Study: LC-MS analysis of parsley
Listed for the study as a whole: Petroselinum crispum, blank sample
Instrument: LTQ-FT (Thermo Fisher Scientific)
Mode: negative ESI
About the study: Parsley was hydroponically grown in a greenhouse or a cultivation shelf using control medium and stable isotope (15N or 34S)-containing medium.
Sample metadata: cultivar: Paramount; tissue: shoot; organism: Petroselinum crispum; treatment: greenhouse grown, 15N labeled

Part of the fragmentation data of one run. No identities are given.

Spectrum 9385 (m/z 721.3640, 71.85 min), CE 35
weak [below 10%]	674.5719 / 703.2199 / 415.0546
medium [10-30%]	397.1964
very strong [above 70% of base peak]	675.2000

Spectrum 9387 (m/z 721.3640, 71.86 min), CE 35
weak [below 10%]	703.6290 / 398.0016 / 416.1995 / 638.7464 / 676.7998 / 678.0093
medium [10-30%]	255.2428 / 397.2254
strong [30-70%]	675.5087
very strong [above 70% of base peak]	676.1627

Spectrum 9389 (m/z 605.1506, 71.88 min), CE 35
weak [below 10%]	311.0237 / 443.1656
strong [30-70%]	545.2250 / 473.1819
very strong [above 70% of base peak]	269.0605 / 563.1666

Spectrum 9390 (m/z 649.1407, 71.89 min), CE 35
weak [below 10%]	588.2394
very strong [above 70% of base peak]	605.1244

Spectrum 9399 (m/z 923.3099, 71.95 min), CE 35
medium [10-30%]	904.7661 / 905.9977 / 558.1821 / 371.2910 / 712.9515
strong [30-70%]	875.3058 / 747.0563 / 781.2073
very strong [above 70% of base peak]	727.3939 / 905.3696

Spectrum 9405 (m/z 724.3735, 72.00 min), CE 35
weak [below 10%]	393.3932 / 256.8024 / 446.4349 / 705.0186 / 482.1612
medium [10-30%]	679.4349 / 687.7530 / 637.5080 / 701.7525
very strong [above 70% of base peak]	678.0657

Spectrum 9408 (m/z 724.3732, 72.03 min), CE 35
weak [below 10%]	399.2023 / 545.3723 / 443.1582 / 660.7806 / 641.2065 / 400.2606 / 555.3333 / 592.9102
medium [10-30%]	464.1550
very strong [above 70% of base peak]	677.9523

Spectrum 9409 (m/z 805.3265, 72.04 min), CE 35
medium [10-30%]	729.2608 / 720.8002 / 480.7168 / 475.2268 / 675.6940
strong [30-70%]	759.4714 / 744.5688 / 787.3661
very strong [above 70% of base peak]	758.7604 / 674.9617

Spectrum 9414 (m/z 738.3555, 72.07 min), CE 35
strong [30-70%]	703.3908 / 488.4658 / 402.0634 / 697.0909 / 719.4666 / 641.2311 / 563.0250
very strong [above 70% of base peak]	695.0607 / 721.4777 / 403.4724

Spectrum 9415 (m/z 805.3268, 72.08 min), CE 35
medium [10-30%]	729.2894 / 758.1536 / 787.4916 / 706.3992 / 535.0647 / 474.5414 / 744.6635 / 760.5725
very strong [above 70% of base peak]	675.1907 / 758.9352

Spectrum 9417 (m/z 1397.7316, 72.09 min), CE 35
very strong [above 70% of base peak]	1366.4757 / 1079.9628

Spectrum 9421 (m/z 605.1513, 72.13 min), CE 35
weak [below 10%]	473.0564 / 563.1230 / 545.3160 / 444.2448 / 311.9592
medium [10-30%]	474.1299
strong [30-70%]	546.1680
very strong [above 70% of base peak]	564.2678 / 270.0681 / 269.0846

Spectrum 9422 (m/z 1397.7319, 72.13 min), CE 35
strong [30-70%]	629.3080
very strong [above 70% of base peak]	1168.4127

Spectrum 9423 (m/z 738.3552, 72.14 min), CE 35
medium [10-30%]	630.9958 / 678.3041 / 700.5698 / 607.4551 / 654.1154 / 505.2026 / 606.2905
strong [30-70%]	696.2242
very strong [above 70% of base peak]	402.2646 / 401.2498

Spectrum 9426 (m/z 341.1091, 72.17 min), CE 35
weak [below 10%]	118.9965 / 130.9813 / 325.2935 / 279.2603 / 100.9946
medium [10-30%]	143.0078 / 160.9580 / 113.0444 / 297.2276
very strong [above 70% of base peak]	179.0067

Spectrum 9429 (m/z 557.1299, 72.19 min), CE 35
weak [below 10%]	539.1328 / 538.2293 / 367.2246 / 511.0986
very strong [above 70% of base peak]	513.1780

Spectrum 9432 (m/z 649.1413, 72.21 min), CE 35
weak [below 10%]	415.1532 / 563.8931 / 614.6537 / 631.1455 / 555.4016 / 317.3673
medium [10-30%]	604.5043
very strong [above 70% of base peak]	606.2556

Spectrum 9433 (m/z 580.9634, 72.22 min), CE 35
medium [10-30%]	431.0099 / 572.2679 / 319.0939 / 168.9751 / 562.7128 / 521.0606 / 335.2638
strong [30-70%]	381.0040
very strong [above 70% of base peak]	281.0665 / 331.1848

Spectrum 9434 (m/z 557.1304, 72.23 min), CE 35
weak [below 10%]	470.9574 / 497.2243 / 349.0689 / 521.4587
very strong [above 70% of base peak]	513.1346

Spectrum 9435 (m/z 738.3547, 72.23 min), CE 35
weak [below 10%]	630.8257 / 283.0306 / 678.2477 / 576.2453 / 577.0505
medium [10-30%]	606.4031 / 605.6657
strong [30-70%]	401.2748 / 696.0891
very strong [above 70% of base peak]	402.3036

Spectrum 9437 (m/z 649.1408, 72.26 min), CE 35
weak [below 10%]	604.2867 / 606.8210 / 608.3994 / 546.0684 / 631.1926 / 473.6861 / 431.1953 / 565.3300 / 632.4280
very strong [above 70% of base peak]	606.0706

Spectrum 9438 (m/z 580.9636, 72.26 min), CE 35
medium [10-30%]	535.3122
strong [30-70%]	430.9814 / 318.8799 / 544.2201 / 381.2109 / 519.6561 / 169.0206
very strong [above 70% of base peak]	331.1014 / 281.1491 / 269.1773

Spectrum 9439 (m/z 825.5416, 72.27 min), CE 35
weak [below 10%]	293.0489 / 760.9119 / 781.2842 / 438.9089 / 705.0284 / 655.5452 / 639.4785 / 783.6147
medium [10-30%]	779.3112
very strong [above 70% of base peak]	765.3094

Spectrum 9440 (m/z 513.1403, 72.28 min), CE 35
weak [below 10%]	413.2037 / 217.2005 / 491.4310 / 455.4034
medium [10-30%]	467.1230 / 495.3029 / 325.1823
strong [30-70%]	162.9720 / 469.2334
very strong [above 70% of base peak]	349.1674

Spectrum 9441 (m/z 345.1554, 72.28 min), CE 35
weak [below 10%]	143.0460 / 324.2479 / 158.9538 / 299.0863
medium [10-30%]	281.0623 / 285.0783
strong [30-70%]	161.0446 / 327.2824 / 301.0487
very strong [above 70% of base peak]	183.0625

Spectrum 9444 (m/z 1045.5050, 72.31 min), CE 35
medium [10-30%]	1001.7732 / 894.1910 / 957.0676 / 702.9912 / 985.5942 / 1001.0793 / 983.3633 / 341.3019 / 780.4109
very strong [above 70% of base peak]	309.0531

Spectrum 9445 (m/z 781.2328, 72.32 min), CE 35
weak [below 10%]	314.3247
medium [10-30%]	449.3294 / 748.9467 / 693.5344 / 607.0933 / 284.9435 / 744.5909 / 280.9652
very strong [above 70% of base peak]	737.2390 / 763.2319

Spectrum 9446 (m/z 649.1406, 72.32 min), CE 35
weak [below 10%]	605.4633 / 564.5430 / 621.1729 / 560.8605 / 543.1575
medium [10-30%]	489.2374 / 446.9817 / 285.1550 / 591.5347
very strong [above 70% of base peak]	607.1276

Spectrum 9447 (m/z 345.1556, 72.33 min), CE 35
weak [below 10%]	147.0783 / 159.0100 / 324.2789 / 313.3442
medium [10-30%]	301.2006 / 280.9240 / 112.9911
strong [30-70%]	327.1559 / 161.0185
very strong [above 70% of base peak]	183.1084

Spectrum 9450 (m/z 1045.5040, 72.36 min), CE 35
medium [10-30%]	1027.6224 / 983.6221 / 897.0825 / 1013.5337 / 1001.3552 / 616.9301 / 825.7156
strong [30-70%]	459.4237
very strong [above 70% of base peak]	309.2104 / 981.0680

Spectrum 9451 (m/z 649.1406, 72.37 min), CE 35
weak [below 10%]	531.0411 / 583.4014 / 571.4650 / 567.3211 / 315.1567 / 489.0356
medium [10-30%]	605.3721 / 443.2449
strong [30-70%]	604.3405
very strong [above 70% of base peak]	607.1824

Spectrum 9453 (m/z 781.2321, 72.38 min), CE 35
medium [10-30%]	737.7546 / 479.2672 / 477.3157 / 707.1523 / 703.3265
strong [30-70%]	469.5562 / 692.9664 / 749.3105
very strong [above 70% of base peak]	763.5297 / 737.0577

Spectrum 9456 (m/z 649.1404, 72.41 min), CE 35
very strong [above 70% of base peak]	605.2667

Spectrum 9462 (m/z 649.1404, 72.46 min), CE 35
very strong [above 70% of base peak]	605.2419

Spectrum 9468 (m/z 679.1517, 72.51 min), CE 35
weak [below 10%]	633.0871
very strong [above 70% of base peak]	635.2167

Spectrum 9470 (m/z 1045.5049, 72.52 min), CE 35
weak [below 10%]	979.9948
medium [10-30%]	977.6072 / 702.8169 / 986.9980 / 1028.0833 / 719.5549 / 914.9935 / 334.0535
strong [30-70%]	310.1849
very strong [above 70% of base peak]	309.1825

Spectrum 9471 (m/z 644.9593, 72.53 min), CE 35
weak [below 10%]	600.8325 / 546.3274 / 607.9819
very strong [above 70% of base peak]	581.0480

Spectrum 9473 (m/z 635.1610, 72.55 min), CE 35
weak [below 10%]	341.1460 / 503.0999 / 617.0724 / 382.9128
medium [10-30%]	284.1195 / 575.1790
strong [30-70%]	593.1954
very strong [above 70% of base peak]	299.0873

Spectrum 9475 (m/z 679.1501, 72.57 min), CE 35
weak [below 10%]	661.4249 / 647.0042 / 599.3297 / 660.3367 / 422.1959 / 591.2556
very strong [above 70% of base peak]	635.0574

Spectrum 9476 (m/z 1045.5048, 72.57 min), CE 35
weak [below 10%]	1026.5798
medium [10-30%]	958.0597 / 982.1510 / 1016.3849 / 978.4618 / 1012.7148
strong [30-70%]	310.0970 / 1028.2719
very strong [above 70% of base peak]	309.1249 / 917.5676

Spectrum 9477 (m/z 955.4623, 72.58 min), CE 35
weak [below 10%]	545.4940 / 563.2911 / 793.6360 / 805.4599 / 938.9716
medium [10-30%]	893.4948 / 937.3740
strong [30-70%]	867.4085
very strong [above 70% of base peak]	911.3560 / 823.5606

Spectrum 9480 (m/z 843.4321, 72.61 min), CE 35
weak [below 10%]	375.1445 / 281.2704 / 797.4279
medium [10-30%]	593.3933 / 759.4373 / 799.2872 / 265.0193 / 357.2175
strong [30-70%]	777.2885
very strong [above 70% of base peak]	611.3295

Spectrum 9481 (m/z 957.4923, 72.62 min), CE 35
weak [below 10%]	589.2644 / 895.3840 / 563.4402
medium [10-30%]	825.3891 / 545.2433
strong [30-70%]	939.3865 / 851.3930 / 327.2940 / 913.3475
very strong [above 70% of base peak]	869.4363

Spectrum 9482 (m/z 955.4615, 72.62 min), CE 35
weak [below 10%]	849.3149 / 822.8985 / 309.2501 / 327.1205
medium [10-30%]	893.4294 / 937.4065 / 563.3165
strong [30-70%]	867.3244
very strong [above 70% of base peak]	911.4655 / 823.5292

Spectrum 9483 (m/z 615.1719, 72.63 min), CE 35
medium [10-30%]	513.2047 / 571.3151 / 451.1492 / 509.3406 / 553.0366 / 425.1396 / 569.0671
strong [30-70%]	427.2950 / 469.1516
very strong [above 70% of base peak]	471.2093

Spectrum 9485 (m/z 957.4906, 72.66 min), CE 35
weak [below 10%]	895.5803
medium [10-30%]	545.4163 / 868.8196 / 309.0543 / 825.3954
strong [30-70%]	851.2773 / 327.2832 / 913.4516
very strong [above 70% of base peak]	939.2213 / 869.4606

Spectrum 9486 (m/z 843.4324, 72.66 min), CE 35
medium [10-30%]	593.2615 / 375.2031 / 759.3698 / 357.2134 / 265.2792 / 825.1800 / 281.2950 / 762.1503
strong [30-70%]	777.3478
very strong [above 70% of base peak]	611.3066

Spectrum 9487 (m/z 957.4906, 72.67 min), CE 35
medium [10-30%]	826.3266 / 869.3472 / 310.1569 / 851.5900 / 545.3063
strong [30-70%]	852.5197 / 327.2200 / 914.4470
very strong [above 70% of base peak]	870.4986 / 940.3305

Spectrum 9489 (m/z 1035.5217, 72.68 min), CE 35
weak [below 10%]	985.3407 / 974.9453 / 1020.0707
medium [10-30%]	973.6793 / 991.0929 / 1012.7117 / 887.0812 / 1003.3179
strong [30-70%]	1017.4484
very strong [above 70% of base peak]	309.0385

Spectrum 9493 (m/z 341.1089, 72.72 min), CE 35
weak [below 10%]	118.8825 / 130.9161 / 295.2133
medium [10-30%]	160.9648 / 112.9838 / 143.0777 / 297.2678 / 281.1591
strong [30-70%]	323.3046
very strong [above 70% of base peak]	178.9310

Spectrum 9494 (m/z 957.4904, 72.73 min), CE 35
weak [below 10%]	826.3749 / 545.2621
medium [10-30%]	896.3820 / 564.3070 / 328.2271
strong [30-70%]	940.3908 / 852.4370 / 327.2079 / 914.4222
very strong [above 70% of base peak]	870.3906

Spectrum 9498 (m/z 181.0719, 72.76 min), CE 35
weak [below 10%]	161.0060 / 70.9764
medium [10-30%]	88.9310 / 130.9840 / 148.9687 / 142.9822 / 113.0166
strong [30-70%]	100.9350 / 118.9756
very strong [above 70% of base peak]	162.9960

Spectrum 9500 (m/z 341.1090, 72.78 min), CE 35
weak [below 10%]	281.2245 / 131.1068
medium [10-30%]	297.1307 / 118.9854 / 325.2964 / 160.9554 / 143.0289 / 112.9168
strong [30-70%]	323.2605
very strong [above 70% of base peak]	178.9109

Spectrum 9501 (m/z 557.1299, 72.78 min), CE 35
weak [below 10%]	539.2475
very strong [above 70% of base peak]	513.2296

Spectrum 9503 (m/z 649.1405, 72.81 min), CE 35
weak [below 10%]	604.1912 / 557.8265 / 553.5705 / 632.1953 / 275.1274 / 314.9901 / 601.1230 / 631.4832 / 512.5650
very strong [above 70% of base peak]	606.2355

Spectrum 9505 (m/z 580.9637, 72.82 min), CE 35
medium [10-30%]	319.1558 / 447.2751 / 269.1292 / 563.5782 / 566.1094 / 464.5544
strong [30-70%]	380.9894 / 331.0970
very strong [above 70% of base peak]	281.1093 / 534.1367

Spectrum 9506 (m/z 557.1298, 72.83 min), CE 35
weak [below 10%]	471.2004 / 538.8001 / 481.6771
very strong [above 70% of base peak]	513.1205

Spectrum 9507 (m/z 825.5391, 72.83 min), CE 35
weak [below 10%]	779.6425 / 793.1240 / 505.1176 / 279.1962 / 501.4503 / 764.8032
very strong [above 70% of base peak]	765.4390

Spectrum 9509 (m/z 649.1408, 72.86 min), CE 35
weak [below 10%]	603.9824 / 604.9050 / 477.9984 / 598.2628 / 488.0320
very strong [above 70% of base peak]	606.2455

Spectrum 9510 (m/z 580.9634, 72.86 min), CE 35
medium [10-30%]	563.5366 / 268.9081 / 535.3090 / 169.1283
strong [30-70%]	534.2281 / 431.0049 / 319.2194
very strong [above 70% of base peak]	281.0080 / 330.9987 / 381.0204

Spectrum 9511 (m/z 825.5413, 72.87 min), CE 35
weak [below 10%]	517.0817 / 807.1803 / 748.2208 / 545.2775 / 763.5341
very strong [above 70% of base peak]	765.4180

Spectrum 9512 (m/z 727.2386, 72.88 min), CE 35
weak [below 10%]	642.9964 / 325.1397 / 533.4038 / 537.4080 / 663.0035 / 515.4465 / 666.2455
medium [10-30%]	519.3000 / 712.1077
very strong [above 70% of base peak]	551.2888

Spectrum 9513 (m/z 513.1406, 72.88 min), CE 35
weak [below 10%]	495.4166 / 494.4122 / 366.8877 / 498.2325 / 424.7071 / 290.9561
medium [10-30%]	163.1173 / 325.3232
strong [30-70%]	469.3522
very strong [above 70% of base peak]	349.1409

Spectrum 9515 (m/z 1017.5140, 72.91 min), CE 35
medium [10-30%]	907.4829 / 689.5082 / 940.8696 / 951.4967 / 290.8373 / 308.2000
strong [30-70%]	955.6060 / 895.5587 / 999.0990
very strong [above 70% of base peak]	309.1034

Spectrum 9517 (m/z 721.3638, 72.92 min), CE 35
medium [10-30%]	703.5703 / 397.3420 / 435.4741 / 702.9251 / 620.3810 / 661.6667 / 561.4340
strong [30-70%]	677.3412
very strong [above 70% of base peak]	675.2122 / 255.3205

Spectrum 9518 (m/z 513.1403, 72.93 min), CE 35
weak [below 10%]	477.1607 / 367.1792 / 355.3605 / 409.4147 / 451.2866
medium [10-30%]	495.3594 / 467.2254
strong [30-70%]	469.1221 / 163.0057
very strong [above 70% of base peak]	349.2465

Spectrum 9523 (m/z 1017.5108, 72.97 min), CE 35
weak [below 10%]	863.4175 / 719.3975 / 545.5884 / 541.6617 / 741.0249 / 841.4053
medium [10-30%]	999.3721 / 955.3638 / 784.6061
very strong [above 70% of base peak]	309.2070

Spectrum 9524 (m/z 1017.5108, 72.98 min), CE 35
medium [10-30%]	888.5394 / 994.7838 / 715.5548 / 986.1592 / 708.5801
strong [30-70%]	309.9754 / 956.6069 / 973.1305 / 1000.3065
very strong [above 70% of base peak]	309.1562

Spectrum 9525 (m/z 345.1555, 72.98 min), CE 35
weak [below 10%]	112.9895 / 129.1213 / 285.2866
medium [10-30%]	301.1664 / 159.0901 / 281.0545 / 326.3263
strong [30-70%]	327.1325
very strong [above 70% of base peak]	183.0712 / 160.9985

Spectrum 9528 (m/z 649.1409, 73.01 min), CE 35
very strong [above 70% of base peak]	605.1617

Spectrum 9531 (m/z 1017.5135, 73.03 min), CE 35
weak [below 10%]	854.4220 / 290.9435
medium [10-30%]	309.9757 / 1000.8782 / 657.9150 / 1000.1465 / 956.7375 / 898.4520 / 937.5830
very strong [above 70% of base peak]	309.1882

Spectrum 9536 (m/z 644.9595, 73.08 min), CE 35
weak [below 10%]	626.3831 / 608.3002
very strong [above 70% of base peak]	581.0798

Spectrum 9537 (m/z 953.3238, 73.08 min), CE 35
medium [10-30%]	741.0920 / 811.1932
strong [30-70%]	756.2715 / 597.1819 / 547.0712 / 904.9984 / 829.1682 / 935.2881
very strong [above 70% of base peak]	777.4267 / 757.3356

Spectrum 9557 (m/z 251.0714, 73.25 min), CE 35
weak [below 10%]	149.0380
medium [10-30%]	209.1298 / 206.1691 / 224.1467 / 179.1030
strong [30-70%]	222.0007
very strong [above 70% of base peak]	223.0966 / 207.1963 / 208.0718

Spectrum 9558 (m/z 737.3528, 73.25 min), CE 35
weak [below 10%]	507.3187 / 605.5034 / 589.0527
medium [10-30%]	677.2820 / 587.1064 / 693.2267 / 401.2428 / 652.7219 / 269.0937
very strong [above 70% of base peak]	251.0938

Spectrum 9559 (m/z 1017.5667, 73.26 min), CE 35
medium [10-30%]	972.9854 / 899.6472 / 957.3724 / 940.9432
strong [30-70%]	808.1340 / 825.5699 / 1000.0830
very strong [above 70% of base peak]	971.6243 / 955.2452 / 309.0866

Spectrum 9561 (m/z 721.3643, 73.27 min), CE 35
weak [below 10%]	685.5137 / 471.4649 / 415.2148 / 442.8864 / 631.3833 / 632.9778
medium [10-30%]	674.6356 / 397.2130
very strong [above 70% of base peak]	675.2474

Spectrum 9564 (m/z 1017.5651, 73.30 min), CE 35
medium [10-30%]	887.1592 / 672.3259 / 845.3517 / 888.7888 / 708.8494 / 921.1661
strong [30-70%]	955.5325 / 811.4351 / 929.0619
very strong [above 70% of base peak]	309.0084

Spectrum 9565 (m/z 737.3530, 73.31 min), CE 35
weak [below 10%]	603.1668 / 664.2971 / 239.1705
medium [10-30%]	606.2108 / 719.5778 / 454.3080 / 277.1587 / 631.5212
strong [30-70%]	252.1892
very strong [above 70% of base peak]	251.2418

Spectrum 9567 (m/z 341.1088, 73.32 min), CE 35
weak [below 10%]	279.1802 / 325.2591 / 130.9672
medium [10-30%]	143.0655 / 297.2426 / 160.8966 / 113.0070 / 119.0089
strong [30-70%]	323.2467
very strong [above 70% of base peak]	178.9921

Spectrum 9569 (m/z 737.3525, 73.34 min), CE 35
weak [below 10%]	631.0856
medium [10-30%]	695.6392 / 708.2241 / 704.0175 / 401.1455 / 268.8322 / 604.0848 / 718.1194
strong [30-70%]	252.1404
very strong [above 70% of base peak]	251.0343

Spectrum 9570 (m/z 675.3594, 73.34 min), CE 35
weak [below 10%]	277.2892 / 253.1248 / 305.0237 / 235.1054 / 287.0744
strong [30-70%]	415.2091
very strong [above 70% of base peak]	397.2051

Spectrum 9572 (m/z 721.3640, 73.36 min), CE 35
weak [below 10%]	398.1583 / 397.3649 / 704.3613 / 414.8553 / 703.5910 / 469.2932 / 646.4288
medium [10-30%]	675.1644
very strong [above 70% of base peak]	676.1903

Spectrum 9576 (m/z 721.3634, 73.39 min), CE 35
weak [below 10%]	391.4042 / 444.0021 / 443.3406 / 469.3470 / 679.2554
medium [10-30%]	675.1636 / 397.2789 / 398.2021
very strong [above 70% of base peak]	676.2282

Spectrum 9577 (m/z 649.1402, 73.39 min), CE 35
weak [below 10%]	604.4219 / 559.1385 / 355.2664 / 570.7358 / 582.4783 / 564.3765
medium [10-30%]	605.5654
very strong [above 70% of base peak]	606.2223

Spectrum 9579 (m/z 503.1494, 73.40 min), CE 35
strong [30-70%]	179.1147 / 477.8242 / 485.2654 / 459.4030 / 299.2444 / 341.0217 / 456.9876 / 405.3855 / 371.0202
very strong [above 70% of base peak]	323.0884

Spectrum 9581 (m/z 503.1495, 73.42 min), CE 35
medium [10-30%]	220.9827 / 489.3239 / 441.7256 / 443.2223 / 251.1542 / 239.2168
strong [30-70%]	457.1360
very strong [above 70% of base peak]	488.2398 / 485.3797 / 323.2215

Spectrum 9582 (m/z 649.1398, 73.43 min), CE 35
weak [below 10%]	605.2122 / 604.4127 / 632.3741 / 398.2641 / 585.3771 / 500.0102 / 590.2466 / 485.2027
medium [10-30%]	560.1095
very strong [above 70% of base peak]	606.1982

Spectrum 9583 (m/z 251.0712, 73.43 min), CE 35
medium [10-30%]	179.0822 / 113.1445
strong [30-70%]	225.1559 / 223.1962 / 210.1338 / 161.0002 / 207.1105
very strong [above 70% of base peak]	224.0668 / 208.1471 / 209.0485

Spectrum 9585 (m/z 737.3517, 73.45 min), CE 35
medium [10-30%]	621.6135 / 654.6419 / 488.7455 / 678.8903
strong [30-70%]	526.3320 / 720.8838 / 563.1135 / 630.8797 / 252.1162
very strong [above 70% of base peak]	694.9373

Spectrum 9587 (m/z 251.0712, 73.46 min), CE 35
medium [10-30%]	101.0151 / 179.0700 / 181.0770
strong [30-70%]	208.2449 / 225.0484 / 161.0859 / 210.2488 / 207.1506
very strong [above 70% of base peak]	224.2640 / 209.1316

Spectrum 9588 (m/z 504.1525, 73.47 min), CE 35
medium [10-30%]	265.2338 / 417.7735
strong [30-70%]	485.5088 / 355.0047 / 251.1379 / 423.3378 / 486.1252
very strong [above 70% of base peak]	458.6617 / 252.1634 / 441.5307

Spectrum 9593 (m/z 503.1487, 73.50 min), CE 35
strong [30-70%]	252.0865 / 475.8276 / 446.4953 / 388.1691 / 425.5199 / 487.2823 / 382.2920 / 412.1444
very strong [above 70% of base peak]	485.3119 / 251.2431

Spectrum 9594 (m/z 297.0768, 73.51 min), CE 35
medium [10-30%]	179.1352 / 235.1169 / 161.1567 / 153.0742 / 135.1539
strong [30-70%]	183.0656 / 269.1346 / 184.1000 / 279.1729
very strong [above 70% of base peak]	253.1613

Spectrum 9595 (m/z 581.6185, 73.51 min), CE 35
medium [10-30%]	347.2578
strong [30-70%]	535.0071 / 319.0800 / 563.1523 / 431.1600 / 269.0020 / 564.2783
very strong [above 70% of base peak]	281.0561 / 331.1234 / 381.0283

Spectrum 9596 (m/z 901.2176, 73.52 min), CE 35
strong [30-70%]	857.2662 / 367.3904 / 623.3716 / 867.4697
very strong [above 70% of base peak]	648.2548 / 871.9535 / 707.3298 / 883.1599 / 649.3644 / 823.1217

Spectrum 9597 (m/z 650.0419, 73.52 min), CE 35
weak [below 10%]	604.2990 / 584.2711 / 589.5640
medium [10-30%]	559.2751 / 631.3045 / 397.1397 / 397.8977
strong [30-70%]	605.1129 / 560.2078
very strong [above 70% of base peak]	606.2454

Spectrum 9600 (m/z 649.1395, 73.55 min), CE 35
weak [below 10%]	603.7965 / 396.9878 / 558.1242 / 398.0532
medium [10-30%]	559.2464
very strong [above 70% of base peak]	605.1046

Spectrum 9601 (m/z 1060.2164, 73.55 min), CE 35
weak [below 10%]	807.9923
very strong [above 70% of base peak]	809.1733

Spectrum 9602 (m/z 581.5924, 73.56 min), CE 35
strong [30-70%]	563.3058 / 281.0787 / 489.3870 / 536.0699 / 481.5092 / 507.3695
very strong [above 70% of base peak]	381.1709 / 318.9176 / 331.0716 / 537.0560
